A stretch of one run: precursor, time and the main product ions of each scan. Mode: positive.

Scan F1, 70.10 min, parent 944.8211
927.0524:1000,605.6075:349,928.0430:327,926.2891:269,645.7313:168,909.2743:128,885.0338:101,643.7740:101
629.7917:91,910.1193:84,886.8624:74,575.6616:71,337.3494:65,883.9224:61,603.6516:60,888.1744:60
871.1732:58,627.6337:58

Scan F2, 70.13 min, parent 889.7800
872.0319:1000,635.7443:560,634.7932:501,873.0586:460,575.6172:453,661.7723:446,549.6660:418,550.6152:362
609.6583:345,522.5897:342,607.5791:318,660.9285:308,606.6737:307,633.6439:302,847.9302:295,830.9127:261
632.7974:258,871.0190:250

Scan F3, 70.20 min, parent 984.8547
967.1934:1000,968.1124:782,966.2748:650,950.1166:470,925.1403:273,949.2683:218,927.1827:210,661.7001:181
685.7921:177,701.2122:128,651.6678:126,577.7789:123,733.5841:110,702.4316:106,851.7874:94,605.5605:87
775.8180:85,926.2026:75

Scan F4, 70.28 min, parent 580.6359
562.8141:1000,563.8074:581

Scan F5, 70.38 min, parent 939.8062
939.7953:1000,184.0725:78,416.7521:61,200.1852:51,580.3146:51,651.6642:51,473.2278:43,629.1552:43
682.4901:43,796.3624:43,167.0352:42,564.8793:42,256.2243:42,162.9584:41,106.8945:40,262.8974:39
323.9620:38,569.6840:37

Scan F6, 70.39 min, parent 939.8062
922.1694:1000,921.1816:272,923.1357:159,880.0747:159,575.7373:127,683.8088:104,657.7885:101,884.0829:94
601.7205:80,905.0421:77,685.8168:75,882.0791:73,592.7766:71,869.0808:69,633.8973:66,776.9161:65
906.0187:64,659.5571:63

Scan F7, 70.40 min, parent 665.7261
665.7343:1000,356.3873:114,357.3905:107,352.3920:63,171.1165:62,353.3957:51,647.7292:32,300.3249:27
227.1773:25,338.3782:22,646.7162:21,496.2686:16,497.2692:15,553.3319:14,301.3265:10,339.3818:10
609.3809:7,310.8572:7

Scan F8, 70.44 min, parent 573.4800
337.3299:1000,311.2694:733,339.3084:391,319.3665:245,499.5030:194,245.2332:185,237.2873:178,555.6396:172
517.5802:144,263.2481:139,265.2575:122,481.5845:114,313.3221:86,345.4070:81,235.2216:78,135.1131:76
285.2445:73,149.1411:69

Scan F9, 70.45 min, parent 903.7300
623.6180:1000,621.6104:587,649.6420:183,597.6036:113,601.6375:106,885.9469:89,886.9038:85,595.5885:83
624.5942:59,622.6198:53,599.6135:45,603.7322:30,604.6753:30

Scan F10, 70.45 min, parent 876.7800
597.6071:1000,859.8380:969,595.6021:688,623.6142:546,577.6071:357,578.6257:342,621.6276:306,575.6342:285
576.6548:250,603.6547:234,605.6708:228,579.6124:228,604.6876:218,602.7112:179,601.6488:142,841.9197:140
625.6165:133,571.5481:119

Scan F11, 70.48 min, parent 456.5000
301.3283:1000,302.3313:968,300.3243:266,303.8082:36,237.1649:35,188.2350:33,113.0854:33,245.9859:32
173.1876:30

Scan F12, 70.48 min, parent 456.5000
438.5220:1000,439.4102:319,398.3371:250,396.4601:242,341.1921:115,397.0939:91,400.7004:90,447.4261:85
399.6745:78,198.1523:71,415.1157:71,214.2706:70,177.1393:68,380.4703:65,408.8625:60,342.3958:58
393.4438:58,298.3562:56

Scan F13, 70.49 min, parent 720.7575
184.0726:1000,95.0852:49,124.9995:38,109.1007:37

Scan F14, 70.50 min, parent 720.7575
703.8556:1000,703.0220:466,685.8673:345,702.0422:135,579.6390:131,184.0979:123,283.2551:76,339.2585:69
353.2779:68,381.3971:59,395.4158:56,684.7760:52,667.8544:51,325.3996:49,660.8254:46,577.6974:41
437.5112:39,269.2955:39

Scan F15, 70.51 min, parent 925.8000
908.9365:1000,628.6939:265,907.9938:237,602.6555:177,627.6833:171,626.6953:171,601.6753:142,625.6603:111
600.6848:93,890.9487:86,654.7196:74,599.6770:65,909.6069:43,653.7493:41,603.6476:39,575.6495:38
576.6289:37,604.6977:33

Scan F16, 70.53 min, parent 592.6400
574.6946:1000

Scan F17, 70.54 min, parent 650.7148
633.7319:1000,632.7689:506,356.4177:482,300.3228:468,310.3201:178,370.3995:170,368.3886:145,323.3265:79
338.3694:71,367.3893:70,295.3015:60,328.3743:51,296.2833:44,282.3266:41,339.3971:36,398.3993:34
139.0615:33

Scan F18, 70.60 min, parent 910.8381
893.8909:1000,875.9119:907,589.6200:582,611.6290:458,637.6340:379,577.6307:330,601.6317:285,641.6387:218
587.5801:210,591.5688:183,651.6246:168,893.0856:158,625.6014:106,575.6023:94,613.6991:89,615.6180:79
573.5575:73,603.6386:65

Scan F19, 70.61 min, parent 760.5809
184.0661:1000,742.8821:120,741.8683:80,743.8967:53,619.8104:41

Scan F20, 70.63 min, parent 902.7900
621.5959:1000,885.9373:809,597.5579:587,623.5790:548,649.6246:493,625.5718:282,603.6653:242,578.6171:236
564.6478:228,605.6580:217,563.6254:191,577.5994:180,602.6266:161,885.1350:157,647.6963:151,604.6296:151
601.6393:146,579.5933:128

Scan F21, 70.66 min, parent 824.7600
579.6085:1000,524.6010:916,551.5999:905,525.5706:875,550.5918:772,578.6362:736,523.6061:332,807.8588:311
549.5822:229,577.6134:181,552.6230:151,553.6046:136,807.1068:46

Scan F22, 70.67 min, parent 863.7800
846.9353:1000,564.6238:654,591.6522:582,563.5922:553,592.6630:534,565.6021:478,577.6439:433,590.6537:411
578.6550:388,566.5969:363,846.0475:341,525.6329:326,562.6118:249,576.6862:236,603.6603:226,589.6632:210
606.7437:203,604.7002:197

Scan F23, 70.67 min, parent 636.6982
300.3757:1000,618.8494:942,328.4075:118,619.7408:116,575.7170:68

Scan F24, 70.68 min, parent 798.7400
525.5497:1000,524.5876:969,553.5779:717,552.6122:564,523.5963:306,551.5911:152,526.2499:49

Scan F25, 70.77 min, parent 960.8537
943.9463:1000,925.9912:481,943.2131:381,902.8689:120,942.2306:93,944.6985:89,661.7369:58,637.7094:44
590.5311:35,673.7208:34,611.8049:34,703.7556:33,689.7531:31,639.9855:30,565.5005:30

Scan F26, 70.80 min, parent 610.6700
591.9351:1000,592.9155:88

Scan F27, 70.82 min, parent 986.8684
969.2081:1000,970.0966:729,952.0601:343,968.1393:335,928.9628:189,951.1835:157,927.2396:119,926.5006:118
675.6106:100,617.7288:97,854.9144:97,858.1233:96,729.7727:94,941.2352:90,492.5382:89,940.2648:83
661.9015:80,654.8402:72

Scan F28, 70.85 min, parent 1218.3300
609.6723:1000,608.6685:500,610.6757:490

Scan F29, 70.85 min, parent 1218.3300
609.8595:1000,608.9482:541,610.7665:478

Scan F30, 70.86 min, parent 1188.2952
608.6680:1000,580.6372:999,296.3298:155,352.3922:120,324.3612:72,590.6590:65,562.6262:51

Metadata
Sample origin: Homo sapiens
Mass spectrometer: LTQ Orbitrap Velos
Run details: material: primary human airway epithelial cells; treatment: icMERS-CoV infection; method: lipidomics LC-MS/MS positive mode, HSS T3 column, LTQ Orbitrap Velos; time: 24 h
Study: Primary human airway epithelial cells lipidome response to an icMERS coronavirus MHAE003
